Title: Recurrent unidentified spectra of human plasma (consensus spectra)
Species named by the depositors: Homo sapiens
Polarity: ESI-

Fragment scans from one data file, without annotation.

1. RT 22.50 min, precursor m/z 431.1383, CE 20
<masses>79.9579 80.9656 152.9962 224.0618 235.1341 239.1190 319.1558 349.1654 351.1812 431.1379</masses>
<heights>28 18 18 21 31 13 17 37 22 1000</heights>

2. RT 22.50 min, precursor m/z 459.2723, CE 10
<masses>322.8858 459.2717</masses>
<heights>6 1000</heights>

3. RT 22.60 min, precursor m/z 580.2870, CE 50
<masses>68.9964 78.9597 112.9861 152.9962 223.0015 227.2019 241.0119 283.2646 404.2478 405.2515</masses>
<heights>107 270 1000 97 103 178 50 155 733 95</heights>

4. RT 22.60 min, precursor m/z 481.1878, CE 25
<masses>152.9960 224.0700 255.2331 256.2364 413.2002 414.2034 481.1876</masses>
<heights>24 13 130 29 1000 182 49</heights>

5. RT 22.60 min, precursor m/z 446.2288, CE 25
<masses>78.9594 174.9561 225.0077 378.2412 379.2446 446.2259</masses>
<heights>228 14 11 1000 164 13</heights>

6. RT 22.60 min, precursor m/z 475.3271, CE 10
<masses>475.3265</masses>
<heights>1000</heights>

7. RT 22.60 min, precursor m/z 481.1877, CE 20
<masses>152.9959 255.2330 256.2363 413.2001 414.2034 422.2677 481.1875</masses>
<heights>22 124 26 1000 178 12 244</heights>

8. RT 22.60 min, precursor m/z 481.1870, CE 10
<masses>86.9860 255.2323 413.1993 414.2028 422.2667 481.1867</masses>
<heights>5 17 132 21 6 1000</heights>

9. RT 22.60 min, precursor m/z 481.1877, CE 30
<masses>78.9595 96.9605 152.9960 168.0433 224.0696 255.2332 256.2365 413.2002 414.2034</masses>
<heights>11 29 26 25 31 280 66 1000 179</heights>

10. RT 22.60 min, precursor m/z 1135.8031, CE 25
<masses>78.9600 378.2419 379.2454</masses>
<heights>189 1000 63</heights>

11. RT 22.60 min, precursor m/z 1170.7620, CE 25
<masses>96.9610 413.2008 414.2041</masses>
<heights>14 1000 71</heights>

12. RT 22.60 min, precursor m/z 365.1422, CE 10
<masses>174.9555 365.1420</masses>
<heights>10 1000</heights>
